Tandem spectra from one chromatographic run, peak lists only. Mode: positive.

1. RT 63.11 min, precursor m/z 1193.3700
strong: 267.0399 281.0832 343.1876 355.1386 358.1190 359.1027 432.2364 503.1259 505.2166 506.1185 1161.1996. very strong: 356.1175 357.0526 429.1879 431.1614 1116.3395 1130.4399 1175.0540.

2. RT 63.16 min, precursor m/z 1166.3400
very strong: 103.9625 166.8982 322.0123 336.4073 344.7220 446.0485 511.5118 531.7729 721.6411 766.3442 1027.3481.

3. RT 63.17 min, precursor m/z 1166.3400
weak: 281.9987 357.0568 358.0945 359.0379 430.1328 431.0723 432.1104 433.1096 449.1562 503.0734 505.0875 842.4203 1048.7170 1116.5394 1131.1918 1149.2042. medium: 1117.3317. very strong: 1166.3484.

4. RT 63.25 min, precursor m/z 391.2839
weak: 233.0994 293.2902 294.2683. medium: 166.9437 261.0962 373.2823. strong: 113.0729. very strong: 148.9548 279.0986.

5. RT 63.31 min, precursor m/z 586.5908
weak: 236.2536 247.2341 364.3355 523.4462 568.5007. medium: 264.9576 340.3235 569.5400. very strong: 264.2199.

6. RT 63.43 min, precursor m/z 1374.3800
medium: 105.0179 122.8391 136.8584 262.0374 310.7513 386.6641 402.0473 447.3599 566.3951 681.7328 729.3914. strong: 622.6185 875.4645 1034.0262 1158.5302 1236.4475 1367.7408. very strong: 1297.1731.

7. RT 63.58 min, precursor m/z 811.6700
weak: 627.6101 628.6155 750.6357 753.5394 793.6869. medium: 184.0086 670.6641. very strong: 751.6844 752.6084.

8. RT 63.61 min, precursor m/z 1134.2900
strong: 266.9778 281.0645 282.0322 341.0264 342.9943 355.1417 356.1059 371.1509 372.1030 429.0457 431.2527 432.1572 445.1834 446.1225 1116.6611. very strong: 357.0814 373.1499 447.2407.

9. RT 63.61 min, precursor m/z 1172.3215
medium: 871.5398 893.7520 1037.1344. strong: 537.1721 669.7825 823.8778 874.5231 959.9689 983.0155 1010.8340 1011.8798 1028.3839 1054.8506 1098.8259 1130.5190 1131.6437. very strong: 1154.9192 1155.8357.

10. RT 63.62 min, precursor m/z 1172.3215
strong: 429.2695 475.5428 587.5746 614.5929 795.6537 813.7064 815.8851 832.9333 957.8505 1000.4337 1014.7241 1022.8121 1070.2179 1109.0380 1126.7461. very strong: 848.5699 898.9703 1154.8796.

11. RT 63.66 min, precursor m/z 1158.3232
medium: 281.0130 341.9826 835.6317 1078.2312 1114.0718 1141.9913 1143.0182. strong: 267.0634 341.0305 356.0751 429.0880 430.1554 445.1072 996.6941 997.6682. very strong: 354.9754 371.0670 1141.1713.

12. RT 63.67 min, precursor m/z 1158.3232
medium: 250.9981 267.0112 325.0322 547.4378 835.8914 852.2760 1098.3252 1098.9282 1122.7214. strong: 281.0726 341.0509 429.1152 519.2216 996.8405 1140.1200. very strong: 355.1482 371.1248 445.1537.

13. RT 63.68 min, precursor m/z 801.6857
weak: 184.8026 518.4870 519.4634 536.3971 537.4927 544.4500 562.4135 563.3951 577.6188 758.7134 759.6586 782.9055. medium: 545.4572 578.6162 660.7329 783.7466. very strong: 183.9816.

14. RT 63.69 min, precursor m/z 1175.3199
strong: 549.4492 627.6392 748.5450 811.7484 980.1573 988.2836 1043.9803 1047.8104 1056.4094 1057.8783 1066.1367 1077.9098 1094.1655 1114.1729 1117.0001 1141.2858 1156.8196. very strong: 1157.9497.

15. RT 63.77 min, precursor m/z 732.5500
weak: 313.2055 341.2386 365.1971 366.2301 394.2900 627.5543 713.8004. medium: 369.3098 392.2773 393.3138 420.2713 714.6339 715.6130. strong: 364.2328 591.5820. very strong: 184.0168.

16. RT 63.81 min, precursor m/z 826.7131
weak: 571.5400 599.5848 604.5697 647.7825 685.7710 784.7637 785.6793 808.8053. medium: 544.6040 545.4712 563.4882 573.5526 767.6746 768.6317 769.6100. strong: 686.6940 809.8010. very strong: 184.0241.

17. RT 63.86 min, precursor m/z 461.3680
weak: 95.0859 100.1122 101.1155 109.1016 123.0417 123.1161 167.0336 181.0841 195.0319 195.0978 269.1373 341.3054 387.1695 389.2505. medium: 255.1201. very strong: 149.0234.

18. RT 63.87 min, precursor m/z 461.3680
weak: 83.0996 166.9578 387.1940 416.2515 442.4379 444.3691. medium: 113.0776 148.9308 405.2291 443.3117. strong: 85.0730 99.1181 155.0434 307.1777 321.1339. very strong: 141.0571 289.0825 303.0508.

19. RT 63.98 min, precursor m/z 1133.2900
medium: 326.9958. strong: 267.0029 281.1351 324.9678 341.0729 342.0489 357.1205 373.1761 429.0872 430.1870 431.0855 445.0817 446.1520 447.1094. very strong: 355.1768 356.1684 371.0862 372.1012.

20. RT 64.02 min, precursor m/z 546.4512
weak: 255.2098 416.2802 465.4566 470.3266 486.5779 487.2928 488.3837 490.5522 501.5981 510.4352 511.5354. medium: 483.3570 527.7012. strong: 528.4890 529.4528. very strong: 447.3105.

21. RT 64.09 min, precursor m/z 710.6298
weak: 409.2938 410.3972 411.3863 437.4052 549.6157 576.6469 609.5011 647.6226 666.5118 692.6338. medium: 438.4034 439.3911 577.5648 664.6150 693.6116. very strong: 665.4951.

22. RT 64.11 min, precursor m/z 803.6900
weak: 661.6400 679.6964 744.6643. medium: 185.0117 186.0029 759.5446 760.6221 784.7588 785.8383. strong: 662.6786. very strong: 184.0069.

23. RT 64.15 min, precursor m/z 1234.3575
medium: 327.0497 447.1422 820.4329 850.7845 895.7098 897.5087 961.9871 1031.1940 1150.9711 1187.6713 1192.4989. strong: 664.0558 1022.3384 1103.3728 1175.8689 1217.1046 1218.2036. very strong: 1186.2224.

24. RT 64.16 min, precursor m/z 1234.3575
medium: 530.7181 633.1011 741.7610 838.7909 942.9425. strong: 429.1313 507.3012 650.2249 673.5685 815.7172 1032.3801 1160.0767 1174.1869 1197.1426 1199.5188. very strong: 1185.1591 1216.0272 1217.2784.

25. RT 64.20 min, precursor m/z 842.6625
weak: 578.5232 656.6277 701.6918 757.7010 782.7731 784.6200 823.8640. medium: 783.5996 824.8262. strong: 657.6371. very strong: 184.0068.

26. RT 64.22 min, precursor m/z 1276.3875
medium: 267.0845 375.0858 515.2400 807.9473 808.7878 836.8435 1040.1096 1103.0167 1141.9410 1218.9774. strong: 949.9417 970.2942 1006.7073 1217.6348 1244.1040 1261.6305. very strong: 852.1991 1259.6671.

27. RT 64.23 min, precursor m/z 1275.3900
strong: 968.8508 996.5884 1016.4349 1022.0687 1032.8877 1153.1781 1158.8411 1178.2606 1179.0941 1199.4885 1217.9778 1222.2217 1232.2542 1247.5798. very strong: 621.7831 678.5309 1214.9731 1258.9366.

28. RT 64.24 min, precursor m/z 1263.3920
medium: 281.1046 325.0098 328.0114 430.0709 1118.8032 1134.6815. strong: 356.0324 357.1748 431.1454 444.9844 503.1203 505.2273 874.0565 1187.2894 1247.1168. very strong: 355.0652 429.1488 1201.3136.

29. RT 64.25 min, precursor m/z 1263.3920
medium: 281.0862 504.2910 578.1168 705.7200 715.8707 948.1681 981.4202 1175.9683 1186.6954 1234.0801. strong: 341.0360 1186.0114 1245.5914. very strong: 355.1709 429.1551 430.0963 503.2762 1200.3978.

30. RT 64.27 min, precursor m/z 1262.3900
medium: 266.9020 359.1737 444.9718 519.3593 670.6000 836.6207 968.7041 1200.1781 1215.9130 1244.8896. strong: 281.0242 341.0308 355.0938 1244.2571. very strong: 429.0420 503.0561 1185.3146 1199.3556.

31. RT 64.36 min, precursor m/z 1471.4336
weak: 573.3702 855.4177 959.8352. medium: 430.2078 577.2870 625.5350 856.3892 869.5625 870.2472 875.8949 897.5575 1416.1392 1416.8835. strong: 599.7585 849.7701. very strong: 873.6238.

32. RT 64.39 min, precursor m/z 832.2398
weak: 184.0734 266.9993. medium: 167.0555 225.0431 239.0951 341.0183 344.9767 400.9853 415.0372 418.9961 429.0894. strong: 149.0450 221.0845 281.0515 285.0100 299.0622 359.0290. very strong: 355.0703.

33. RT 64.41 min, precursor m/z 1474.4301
weak: 602.3615 847.5225 876.7961 899.7717. medium: 600.5601 601.5320 855.5664 857.6315. strong: 599.5024 873.6674. very strong: 875.3655.

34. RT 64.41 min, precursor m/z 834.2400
medium: 300.0624 301.0589 341.0180 361.0268 415.0372 417.0354. strong: 149.0450 184.0734 225.0430 239.0950 281.0516 285.0100 299.0622 356.0710 359.0287. very strong: 221.0846 355.0703 357.0682.

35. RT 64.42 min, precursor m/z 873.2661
medium: 184.2103 274.9816 594.5649 687.6913 688.8500 699.7401 731.6908 732.5912 742.5898 815.6814 828.1432 830.7549. strong: 829.5806 854.9449 855.8206. very strong: 599.5551 813.7378 814.6495.

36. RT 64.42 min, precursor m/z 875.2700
weak: 735.6444 751.8087 752.7438 756.3524 811.8929 814.2067 815.6660 857.7174. medium: 601.5109 689.7021 857.0170. strong: 734.7050 832.6754. very strong: 733.6671 831.6309.

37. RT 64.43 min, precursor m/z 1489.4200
medium: 1317.0746. strong: 914.5139. very strong: 1268.0831 1429.5127 1473.3622.

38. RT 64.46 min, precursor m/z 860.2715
medium: 208.0108 355.1508 653.6651 719.7549 761.8022 762.7087 771.9307 772.6721 799.9233. strong: 674.6646 773.5703 800.6898 816.7251 817.6779 841.9487 842.8218. very strong: 675.6246 801.6057.

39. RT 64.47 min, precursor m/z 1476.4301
weak: 600.6293 858.5807. medium: 599.6628 602.6249 727.5142 857.6863 876.7909. strong: 601.6310 875.6141 877.6132. very strong: 873.5912 874.6570.

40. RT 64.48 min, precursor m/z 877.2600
weak: 603.5236 795.8112 818.7037. medium: 183.9885 577.2963 592.1674 621.6019 691.1464 694.7301 733.6584 816.7092 832.5089 834.6981 859.0457 859.8302. strong: 833.7114. very strong: 735.7528 736.6774.

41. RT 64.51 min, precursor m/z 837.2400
weak: 281.0086 281.9914 505.1113 506.1229 653.6146. medium: 283.0117 355.0727 356.0528 358.0394 359.0374 360.0425 651.5579 652.5693 776.6193 820.0065. strong: 357.0479. very strong: 777.6406 778.6348.

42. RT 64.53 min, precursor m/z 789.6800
weak: 186.0453 604.7042. medium: 184.9012 771.6890. very strong: 183.9803.

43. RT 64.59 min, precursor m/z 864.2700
medium: 100.0749 130.1634 289.1795 364.7011 548.9207 659.6028 681.5884 683.6429. very strong: 146.9820 184.0732.

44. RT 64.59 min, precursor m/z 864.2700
weak: 184.1978 208.0107 547.6331 549.6340 564.5431 577.7318 678.7360 723.7466 776.5627 800.9214 801.9037 818.9556 845.7899 846.8221. medium: 679.6316 681.6079 804.7292. very strong: 805.6340.

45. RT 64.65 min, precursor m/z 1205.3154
medium: 327.0495 356.2961 371.1634 505.3481 603.4105 873.7325 1109.0571. strong: 281.2266 341.1037 342.0059 355.1299 430.2856 431.2156 447.0688 888.8180 1188.9155. very strong: 446.1219 1188.1040.

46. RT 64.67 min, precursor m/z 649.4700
weak: 147.1170 148.1201 189.1636 190.1673 291.1146 292.1184 347.1773 349.1836 385.2305 386.2325 404.2435 441.2920 592.4000 593.4026. medium: 348.1808 442.2954 443.2987. very strong: 649.4656.

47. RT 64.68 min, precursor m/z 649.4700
weak: 347.1677 348.1846 385.2290 387.2489 536.4323 591.5478. medium: 386.2584 441.3373 443.3267 592.4802 593.4730. strong: 442.3270. very strong: 649.4648.

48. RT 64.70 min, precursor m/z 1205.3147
medium: 266.9659 281.1031 282.0360 326.0172 372.1993 430.1992 431.1957 445.2856 550.4044 1158.3217 1170.9540. strong: 341.1395 356.1430 371.1384 429.0744 520.2733 1187.1173. very strong: 355.1691.

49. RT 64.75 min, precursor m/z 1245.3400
medium: 531.5265 833.8557 1198.9272. strong: 750.8085 812.7803 822.1235 839.9062 869.8656 928.8938 988.4451 1037.3405 1114.3055 1172.6627 1186.7753 1208.4141 1228.7837. very strong: 1226.6311 1227.7844.

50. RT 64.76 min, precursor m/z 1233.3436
strong: 356.1086 371.2944 445.2028 529.4066 647.3964 784.6869 845.5204 966.1394 1090.2410 1105.8971 1156.8734 1172.7164 1215.1100 1215.8872 1216.8799. very strong: 280.9462 355.1118 835.9032.

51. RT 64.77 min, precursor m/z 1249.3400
medium: 503.2813 600.4534 629.7491 631.1838 820.8760 1053.0692 1083.8999 1110.0336 1214.0872. strong: 745.7294 750.8059 827.8073 836.8553 942.9791 994.1495 1116.1342 1172.1802. very strong: 1231.0409.

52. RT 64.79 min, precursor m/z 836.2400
weak: 357.0941 652.6875 653.7091 778.4216. medium: 651.6185. strong: 777.6257. very strong: 776.6492.

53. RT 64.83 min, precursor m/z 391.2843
weak: 374.3813. medium: 167.0142 261.0591 373.2967. strong: 113.0809. very strong: 148.9958 279.1342.

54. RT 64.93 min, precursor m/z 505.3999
medium: 240.1343 281.0406 282.0813 311.2852 353.1906 431.4184 441.3363 442.3265 445.2247 447.3005 459.6563 486.8748 488.1557 488.7772. strong: 283.0757 417.2104 460.3717. very strong: 487.4845.

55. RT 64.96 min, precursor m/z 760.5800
weak: 184.9739 364.2549 369.2810 393.2772 394.3194 465.4906 489.3961 573.5591 627.6360 725.6149 741.7817. medium: 392.2819 463.3916 599.5205 742.6951. strong: 619.6237 743.6405. very strong: 184.0344.

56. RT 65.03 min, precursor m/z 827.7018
weak: 313.2818 497.5522 551.4751 769.6493 783.6482 784.5928. medium: 571.5015 686.6541 766.5426 768.6185 808.8715 810.6533. strong: 767.6488 809.7389. very strong: 183.9904.

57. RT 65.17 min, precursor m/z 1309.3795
medium: 342.9780 356.1147 430.2142 463.5382 477.0310 503.2942 829.3802 925.6826 986.5757 996.7579 1259.4407 1266.7439 1276.3647 1292.1783. strong: 355.1177 429.0739 1260.4712. very strong: 1261.2266.

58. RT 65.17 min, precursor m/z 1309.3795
medium: 355.2071 369.2913 372.1929 446.0366 800.7109 1077.0038 1093.0643 1143.4738 1221.0752 1249.4146 1277.4191 1292.0129. strong: 281.2273 430.1679 1259.6501 1273.3444. very strong: 1260.5032 1274.4901.

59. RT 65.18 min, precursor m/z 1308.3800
medium: 341.1419 502.9381 577.3208 615.7010 694.6332 920.5613 942.6016 989.8284 1187.4241 1206.3230 1248.1122 1258.3527 1263.0966 1290.9983. strong: 355.0876 429.1221 1273.3956. very strong: 1259.3307.

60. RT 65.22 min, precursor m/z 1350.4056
medium: 503.1547 683.8147 775.6417 776.5193 983.3594 986.7018 1024.9539 1037.2793 1079.6467 1219.6227 1307.1115 1333.0942. strong: 477.1046 1206.2958 1276.9600 1315.5797 1319.2213. very strong: 1291.2894.

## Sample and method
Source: Mus musculus
Acquired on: LTQ Orbitrap Velos
Preparation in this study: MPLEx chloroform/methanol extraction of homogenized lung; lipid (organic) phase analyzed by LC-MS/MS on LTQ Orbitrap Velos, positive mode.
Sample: time: 2 days; material: lung; method: lipidomics LC-MS/MS positive mode, LTQ Orbitrap Velos
Title: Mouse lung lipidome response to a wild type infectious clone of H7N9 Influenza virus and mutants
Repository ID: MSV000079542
